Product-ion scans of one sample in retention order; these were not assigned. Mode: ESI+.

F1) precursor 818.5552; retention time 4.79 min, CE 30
mz,intensity
86.0963,4
104.1068,1
125.0000,2
184.0733,100
185.0767,2

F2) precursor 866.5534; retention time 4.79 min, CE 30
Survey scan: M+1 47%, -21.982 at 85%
mz,intensity
104.1073,3
123.1176,3
184.0733,100
184.0945,3
216.1248,3
222.7748,3
415.7856,3
577.5981,3
683.4744,7
866.5414,4

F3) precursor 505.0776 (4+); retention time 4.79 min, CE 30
mz,intensity
202.1080,48
216.1234,49
284.6830,100
285.1856,48
334.7278,49
340.0315,46
412.2782,43
451.2997,93
451.5482,59
505.0776,54

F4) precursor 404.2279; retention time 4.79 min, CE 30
mz,intensity
59.0605,45
88.1120,100
99.0436,47
115.0759,39
123.1171,94
278.8955,31

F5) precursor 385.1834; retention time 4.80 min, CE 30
mz,intensity
88.1121,61
97.0643,73
102.1271,46
109.0650,100
123.0423,55

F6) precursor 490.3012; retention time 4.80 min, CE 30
mz,intensity
88.1119,100
100.1118,51
146.9891,29
297.2304,33

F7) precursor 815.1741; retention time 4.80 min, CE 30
mz,intensity
123.1165,13
166.1597,5
184.0732,100
184.1697,6
185.0775,6
202.1068,11
216.1224,8
285.1826,9
367.2648,3
568.3632,4

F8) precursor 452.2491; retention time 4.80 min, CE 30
mz,intensity
99.1469,74
101.5829,63
120.0579,100
133.9684,79
202.1071,68

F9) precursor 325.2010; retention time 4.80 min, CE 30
mz,intensity
80.0352,74
89.5603,75
169.0875,100

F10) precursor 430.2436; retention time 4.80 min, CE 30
mz,intensity
88.1119,100
102.1274,35
181.9501,31
420.2062,32

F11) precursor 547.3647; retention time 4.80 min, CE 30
mz,intensity
59.0603,100
88.1116,47
123.1167,83
202.1084,47
245.1459,38
284.6838,70
285.1852,59
334.7288,66
485.2816,48

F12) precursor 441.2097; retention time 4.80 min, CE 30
mz,intensity
59.0605,100
121.8886,100
199.0650,82
294.1617,87

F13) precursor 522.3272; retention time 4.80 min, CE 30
mz,intensity
59.0603,54
88.1120,100
271.9344,42
272.2741,40
324.8337,45
381.3375,66
465.3153,45
486.3268,47

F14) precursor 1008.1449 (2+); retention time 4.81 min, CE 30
mz,intensity
166.1589,28
184.1694,57
202.1072,23
216.1228,46
285.1810,28
298.2011,23
385.2695,12
499.3014,12
901.5847,13
1008.1454,100

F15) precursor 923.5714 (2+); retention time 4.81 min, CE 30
mz,intensity
166.1589,21
202.1072,26
216.1230,100
285.1814,24
298.2012,36
391.7438,20
499.3011,21
533.3324,16
923.5726,67
1549.9460,17

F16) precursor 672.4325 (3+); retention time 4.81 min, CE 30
mz,intensity
184.1693,24
202.1071,32
216.1230,44
285.1828,28
325.7222,27
476.3183,27
601.0599,24
601.3910,29
672.4333,100
868.5508,23

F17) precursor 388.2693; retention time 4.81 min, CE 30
mz,intensity
51.6010,16
51.8130,18
59.0606,26
61.4355,19
66.5857,17
69.6885,17
88.1118,100
180.9090,17
247.6916,17

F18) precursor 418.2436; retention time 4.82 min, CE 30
mz,intensity
59.0602,79
84.0588,40
88.1121,100
123.0420,47
123.0798,51
356.0049,38
363.7648,48

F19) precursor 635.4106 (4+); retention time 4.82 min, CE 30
mz,intensity
184.0738,34
202.1077,42
216.1233,29
284.6848,30
312.7138,20
325.7221,31
635.4131,100
667.9236,22
949.4653,20
1556.0145,23

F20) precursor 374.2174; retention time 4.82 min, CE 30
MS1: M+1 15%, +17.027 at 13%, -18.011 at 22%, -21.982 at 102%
mz,intensity
53.0874,26
55.8239,32
59.0602,32
76.1895,33
88.1120,100
135.2789,33
169.0850,39
255.4543,34

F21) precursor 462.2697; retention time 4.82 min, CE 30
mz,intensity
59.0605,38
88.1120,96
97.0650,53
99.0440,48
102.1279,60
115.0754,45
123.1171,100
202.1082,95
216.1247,62
284.6842,58

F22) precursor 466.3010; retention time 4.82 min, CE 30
mz,intensity
55.0597,64
58.9091,61
69.0702,81
88.1120,90
99.0442,100
149.8833,63
380.1956,74
410.8426,71

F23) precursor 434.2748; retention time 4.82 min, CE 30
mz,intensity
59.0603,66
74.0965,54
88.1121,100
97.0642,40
99.0444,44
149.0233,33

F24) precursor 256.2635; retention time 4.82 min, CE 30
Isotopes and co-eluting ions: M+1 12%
mz,intensity
70.0365,12
111.0439,21
111.9717,11
219.2186,11
221.7806,12
256.2632,100

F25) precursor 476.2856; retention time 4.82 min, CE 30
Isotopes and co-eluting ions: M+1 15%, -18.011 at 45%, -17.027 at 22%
mz,intensity
59.0603,100
74.0965,57
88.1118,62
144.1189,44

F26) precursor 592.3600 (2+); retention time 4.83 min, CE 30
mz,intensity
123.1172,37
166.1592,28
202.1069,22
216.1228,75
284.1884,23
439.3794,40
485.2878,29
574.3729,100
574.8741,81
982.5828,42

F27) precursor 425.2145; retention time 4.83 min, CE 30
mz,intensity
51.9882,83
62.9341,78
97.1021,88
285.8088,85
425.2105,100

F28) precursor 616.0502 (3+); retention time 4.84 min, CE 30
mz,intensity
202.1073,41
216.1227,100
284.6835,47
285.1831,34
391.7439,43
485.2849,34
544.6780,48
545.0110,47
616.0505,69
699.4041,32

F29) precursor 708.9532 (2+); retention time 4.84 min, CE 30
mz,intensity
202.1075,37
284.1866,10
285.1817,11
426.2726,13
467.3123,10
567.3653,14
567.8663,14
667.9154,48
668.4144,28
708.9539,100

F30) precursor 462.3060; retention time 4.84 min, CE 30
mz,intensity
59.0604,55
88.1120,100
99.0441,53
123.0806,49
123.1168,50
169.0846,32
202.1076,52
220.9944,32
285.1839,34
357.2125,33

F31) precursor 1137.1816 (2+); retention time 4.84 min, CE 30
mz,intensity
166.1592,37
202.1076,29
216.1230,100
285.1808,36
298.2014,45
367.2601,15
499.3052,15
1030.6250,20
1137.1919,54
1977.1611,17

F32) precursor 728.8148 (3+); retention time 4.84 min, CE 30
mz,intensity
184.0732,100
184.1701,15
202.1070,12
285.1846,20
375.7679,21
476.3190,26
517.3571,21
628.4231,14
728.8156,78
868.5487,17

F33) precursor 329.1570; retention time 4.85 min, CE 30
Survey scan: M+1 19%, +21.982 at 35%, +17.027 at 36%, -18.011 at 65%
mz,intensity
59.0605,74
150.8925,46
183.0650,54
197.0805,58
243.2130,52
255.1196,78
300.0694,56
329.1556,100

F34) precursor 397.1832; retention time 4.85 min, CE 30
mz,intensity
53.9455,45
57.0698,51
95.0854,46
111.9959,42
123.0425,91
184.0755,59
209.0789,100
227.2715,59
397.1816,90

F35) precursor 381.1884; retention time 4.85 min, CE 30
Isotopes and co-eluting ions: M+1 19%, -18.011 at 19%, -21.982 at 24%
mz,intensity
59.8704,39
60.0781,41
61.8592,34
133.2427,31
242.3423,32
281.5205,37
381.1906,100

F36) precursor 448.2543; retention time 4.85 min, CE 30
mz,intensity
52.3827,20
59.0603,59
59.1969,19
80.4010,19
88.1121,100
99.0441,35
124.2159,21

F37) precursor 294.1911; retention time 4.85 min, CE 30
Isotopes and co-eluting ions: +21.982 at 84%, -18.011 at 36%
mz,intensity
63.0456,87
80.0009,88
107.8602,90
162.8945,100

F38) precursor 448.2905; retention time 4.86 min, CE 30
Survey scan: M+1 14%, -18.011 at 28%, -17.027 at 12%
mz,intensity
59.0604,60
88.1118,100
99.0440,28
106.0592,16

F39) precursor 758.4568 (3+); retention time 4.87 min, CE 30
mz,intensity
166.1596,8
184.0731,100
202.1090,8
216.1225,29
617.4843,19
620.3817,8
687.0873,10
687.4239,15
740.5199,9
989.0912,8

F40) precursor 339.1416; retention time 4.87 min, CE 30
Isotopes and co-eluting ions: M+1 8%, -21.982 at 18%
mz,intensity
50.0290,38
69.0697,59
83.0856,60
97.1013,50
110.0705,39
111.1171,57
137.0568,45
209.0791,51
295.1682,36
339.1385,100

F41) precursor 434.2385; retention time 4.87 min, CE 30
mz,intensity
59.0604,85
74.0965,38
88.1118,100
97.0646,58
99.1037,34
179.0103,34

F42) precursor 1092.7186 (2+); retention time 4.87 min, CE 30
mz,intensity
166.1600,19
184.1688,47
385.2713,23
467.3506,15
801.0376,14
901.0894,16
942.1295,15
942.6273,17
1092.7278,100
1719.0342,15

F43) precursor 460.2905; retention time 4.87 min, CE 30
mz,intensity
59.0604,59
82.9948,35
88.1118,46
102.1286,26
119.0856,100
135.0806,43
161.8267,29
194.9588,26

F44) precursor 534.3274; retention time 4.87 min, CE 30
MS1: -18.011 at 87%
mz,intensity
59.0602,100
69.9181,43
88.1119,67
328.2975,44
519.3118,48

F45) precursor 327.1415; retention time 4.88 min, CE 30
mz,intensity
137.0577,87
152.0834,78
283.1646,88
301.0677,100

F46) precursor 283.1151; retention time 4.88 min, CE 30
mz,intensity
51.9902,37
125.9926,38
259.3106,44
283.1151,100

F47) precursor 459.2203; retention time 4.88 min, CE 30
mz,intensity
51.0529,23
59.0604,100
94.0901,25
121.1021,26
123.0417,57
137.0577,33
196.9738,23
269.1356,27
428.1159,24

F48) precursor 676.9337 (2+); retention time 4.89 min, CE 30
mz,intensity
166.1586,14
184.0733,61
202.1081,13
457.1462,9
476.3166,13
658.9458,100
659.4463,60
676.9349,10
1151.7357,17
1152.7284,12

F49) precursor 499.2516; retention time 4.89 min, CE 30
mz,intensity
59.0604,100
73.8979,45
78.0999,52
123.0424,54
123.1177,44
265.8604,56
360.3394,47
398.3624,83
399.3727,44
442.0757,43

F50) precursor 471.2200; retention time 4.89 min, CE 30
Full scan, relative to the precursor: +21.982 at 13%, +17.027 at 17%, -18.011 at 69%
mz,intensity
59.0603,100
123.0417,80
209.0778,78
318.8919,68

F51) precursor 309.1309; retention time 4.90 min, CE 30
mz,intensity
123.0804,23
156.9820,17
224.1143,16
263.8400,15
309.1291,100

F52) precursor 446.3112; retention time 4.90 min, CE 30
mz,intensity
59.0604,69
88.1123,100
102.1276,42
123.0805,53
123.1171,43
371.4156,36

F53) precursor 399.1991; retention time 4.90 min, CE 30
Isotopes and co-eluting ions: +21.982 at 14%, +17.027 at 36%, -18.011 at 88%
mz,intensity
59.0604,87
123.0422,85
159.1275,69
204.1991,68
399.2025,100

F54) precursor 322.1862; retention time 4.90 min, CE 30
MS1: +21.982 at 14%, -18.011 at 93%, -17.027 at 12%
mz,intensity
76.4006,79
78.0218,100
137.4401,67
231.8020,70

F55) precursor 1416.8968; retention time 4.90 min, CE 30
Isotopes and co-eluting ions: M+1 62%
mz,intensity
166.1599,75
1030.9337,72
1335.8220,100
1410.2703,68

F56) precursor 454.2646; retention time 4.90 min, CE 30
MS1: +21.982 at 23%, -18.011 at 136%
mz,intensity
58.8390,92
59.0604,100
99.2972,92
119.7856,79
126.3679,84
226.2119,77
323.7836,92

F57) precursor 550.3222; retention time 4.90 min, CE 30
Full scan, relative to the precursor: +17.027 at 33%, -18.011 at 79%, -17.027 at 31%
mz,intensity
59.0603,100
68.9986,57
88.1120,75
99.0438,89

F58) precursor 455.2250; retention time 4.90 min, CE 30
mz,intensity
59.0604,100
123.0418,28
209.0782,47

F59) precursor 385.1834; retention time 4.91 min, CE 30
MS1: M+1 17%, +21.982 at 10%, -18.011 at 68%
mz,intensity
97.0649,96
109.0645,62
123.0411,100
123.0803,55
137.0577,56
179.1065,58

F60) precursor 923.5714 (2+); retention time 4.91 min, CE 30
mz,intensity
166.1600,59
184.0735,58
202.1078,87
216.1237,100
285.1814,72
298.2030,82
391.7426,41
499.3028,43
882.5281,50
1265.7710,56

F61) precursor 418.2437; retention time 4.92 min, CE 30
mz,intensity
59.0602,65
74.0966,39
88.1120,80
133.0764,100
134.0804,43
172.0497,31
219.7951,34

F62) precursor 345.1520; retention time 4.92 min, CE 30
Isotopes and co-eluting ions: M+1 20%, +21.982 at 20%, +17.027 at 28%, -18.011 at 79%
mz,intensity
52.0534,41
59.0604,100
88.1122,54
123.0420,51
188.0967,47
324.2494,46

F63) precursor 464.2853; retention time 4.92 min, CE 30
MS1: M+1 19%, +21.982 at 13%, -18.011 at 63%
mz,intensity
59.0602,25
74.0964,100
102.1277,16
283.0817,16

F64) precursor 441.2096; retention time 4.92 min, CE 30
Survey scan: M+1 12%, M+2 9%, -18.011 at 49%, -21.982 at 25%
mz,intensity
59.0605,100
82.8983,55
86.0787,48
102.1282,52
123.0419,51
192.8494,49
260.2965,48
347.6509,52
416.8734,51

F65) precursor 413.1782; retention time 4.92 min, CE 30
mz,intensity
59.0604,22
171.0060,21
189.0163,29
201.9756,7
301.1406,100

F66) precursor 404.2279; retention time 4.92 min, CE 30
mz,intensity
59.0605,48
88.1121,100
97.0643,44
99.0447,41
102.1277,40
112.1206,37
144.9233,45
276.1334,37
324.3815,37
343.0751,38

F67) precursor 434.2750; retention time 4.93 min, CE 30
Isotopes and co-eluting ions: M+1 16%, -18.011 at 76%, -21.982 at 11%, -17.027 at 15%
mz,intensity
58.9024,35
59.0604,63
74.0964,36
88.1123,100
90.9845,34
95.0850,34
268.3034,34

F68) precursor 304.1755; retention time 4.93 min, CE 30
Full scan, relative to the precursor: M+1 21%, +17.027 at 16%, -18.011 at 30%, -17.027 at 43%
mz,intensity
128.6404,100
189.2600,89
301.8679,94

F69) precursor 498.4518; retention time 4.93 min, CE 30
mz,intensity
59.0604,59
81.0335,43
81.8949,42
88.1119,63
119.0897,39
202.9646,46
398.3662,60
498.4539,100

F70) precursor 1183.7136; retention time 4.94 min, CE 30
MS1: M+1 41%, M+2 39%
mz,intensity
123.1171,11
166.1585,45
216.1243,14
298.1990,15
581.3834,10
782.4841,9
933.6091,11
1147.7328,100
1148.7344,17
1183.7103,9

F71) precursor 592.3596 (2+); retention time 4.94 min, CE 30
mz,intensity
123.1167,44
166.1590,42
178.8906,27
216.1220,47
284.1875,26
284.6815,30
574.3742,100
574.8741,55
982.5808,64
1055.8804,30

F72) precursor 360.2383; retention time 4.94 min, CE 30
mz,intensity
88.1117,100
113.0594,44
113.9811,40
194.9919,41
220.0188,41

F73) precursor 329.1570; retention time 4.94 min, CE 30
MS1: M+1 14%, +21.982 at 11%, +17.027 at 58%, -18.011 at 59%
mz,intensity
73.6941,45
87.5021,48
145.0751,47
329.1554,100

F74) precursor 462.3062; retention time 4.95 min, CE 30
mz,intensity
59.0602,37
88.1121,100
99.0437,43
102.1274,79
113.0601,40
123.0800,33
214.1680,35

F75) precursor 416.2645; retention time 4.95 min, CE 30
mz,intensity
60.0806,43
88.1119,100
102.1280,46
133.0762,51

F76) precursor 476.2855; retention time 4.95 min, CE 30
mz,intensity
59.0604,97
77.0146,50
88.1123,100
91.0565,50
441.4437,54

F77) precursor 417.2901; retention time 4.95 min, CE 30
mz,intensity
59.0603,43
133.0759,100

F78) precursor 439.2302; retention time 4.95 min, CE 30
mz,intensity
59.0604,100
173.0258,56
201.1573,56
425.1992,61
434.3378,56
439.2336,91

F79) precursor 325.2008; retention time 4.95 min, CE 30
mz,intensity
123.0806,100
127.5757,71
139.1130,77

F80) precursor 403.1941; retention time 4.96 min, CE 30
mz,intensity
59.0602,100
64.0342,39
88.1120,64
97.1011,50
102.1281,48
197.0785,51
199.1559,41
287.1786,38
304.9808,42

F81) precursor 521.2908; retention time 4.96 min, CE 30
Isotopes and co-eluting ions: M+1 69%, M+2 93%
mz,intensity
59.0605,31
120.0576,70
121.7751,16
171.4772,16
485.3141,100

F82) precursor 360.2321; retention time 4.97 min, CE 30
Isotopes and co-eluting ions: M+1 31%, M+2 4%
mz,intensity
88.1119,6
146.8885,2
173.8050,3
341.8798,2
360.2321,100

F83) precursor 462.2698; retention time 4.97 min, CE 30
mz,intensity
59.0602,35
88.1122,100
99.0445,29
102.1272,51

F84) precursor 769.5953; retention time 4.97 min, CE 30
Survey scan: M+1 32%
mz,intensity
90.9279,6
184.0733,100
379.3179,9
413.2662,20

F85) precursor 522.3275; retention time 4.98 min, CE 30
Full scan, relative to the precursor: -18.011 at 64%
mz,intensity
70.6030,40
88.1118,100
131.0703,48
164.4647,43
231.6541,50

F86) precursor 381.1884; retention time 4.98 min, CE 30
mz,intensity
76.9238,48
83.0853,56
350.2266,60
381.1917,100

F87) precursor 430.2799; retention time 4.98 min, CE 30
mz,intensity
74.0962,40
85.9046,28
88.1121,100
128.1537,30

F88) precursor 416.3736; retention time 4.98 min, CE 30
mz,intensity
59.0605,70
88.1121,77
99.0443,29
119.0846,37
133.0762,100
345.7492,30

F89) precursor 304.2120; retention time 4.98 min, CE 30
mz,intensity
69.6072,86
72.5631,100
92.2809,85
123.0809,85
228.1812,87

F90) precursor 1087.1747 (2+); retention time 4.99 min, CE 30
mz,intensity
166.1593,22
216.1228,76
260.1504,21
298.2010,35
499.3032,21
555.3414,18
838.5266,27
1087.1899,100
1592.9756,21
1876.1730,20

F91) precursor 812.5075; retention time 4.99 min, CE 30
mz,intensity
105.1102,2
125.0002,3
184.0733,100
185.0774,3
251.9143,2
341.3104,3
434.8569,2
471.5282,3
503.7778,2

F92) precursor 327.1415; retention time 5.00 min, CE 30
mz,intensity
90.9469,88
223.3804,100

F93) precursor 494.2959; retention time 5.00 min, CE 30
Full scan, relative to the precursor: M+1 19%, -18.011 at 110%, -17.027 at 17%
mz,intensity
102.0913,100
102.1280,75
110.0151,59
164.0731,55
258.7553,64
416.1092,62
424.8700,65

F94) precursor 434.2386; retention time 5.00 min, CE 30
mz,intensity
59.0604,32
74.0964,49
88.1123,100
94.0888,27
97.0648,41
99.0438,33
158.0564,32
163.9100,27
262.2320,28

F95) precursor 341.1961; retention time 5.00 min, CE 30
mz,intensity
61.0030,59
72.9328,64
77.9225,64
95.0854,63
209.0783,100
209.1031,65
323.1103,62

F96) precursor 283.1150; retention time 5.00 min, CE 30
mz,intensity
104.9920,72
123.0811,72
283.1164,100

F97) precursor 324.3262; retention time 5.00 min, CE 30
mz,intensity
123.0415,69
175.7997,63
262.8619,78
324.3266,100

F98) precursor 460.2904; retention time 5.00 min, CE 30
mz,intensity
59.0603,34
85.0483,32
88.1117,82
102.1274,47
119.0856,100
192.8346,36
235.0384,31
436.2548,34

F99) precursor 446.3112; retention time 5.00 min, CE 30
mz,intensity
53.9473,25
69.0049,26
88.1121,100
115.0746,31
130.9250,25

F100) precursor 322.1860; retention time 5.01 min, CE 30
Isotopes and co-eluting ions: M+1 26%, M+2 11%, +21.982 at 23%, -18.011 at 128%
mz,intensity
51.8496,63
65.2743,80
73.4213,73
80.4284,72
81.3009,81
111.0798,100
113.1208,73

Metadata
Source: Caenorhabditis elegans
Mass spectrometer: Thermo Orbitrap ID-X Tribrid
Study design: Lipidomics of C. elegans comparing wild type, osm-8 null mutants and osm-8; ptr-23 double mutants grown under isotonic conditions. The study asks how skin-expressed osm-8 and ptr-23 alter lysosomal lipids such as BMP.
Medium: NGM plates with OP50, 51 mM NaCl
Method: positive mode lipidomics, C18
Time: day 1 adult
Genotype: osm-8(dr170) mutant
Material: whole worms (day 1 adults)
Dataset: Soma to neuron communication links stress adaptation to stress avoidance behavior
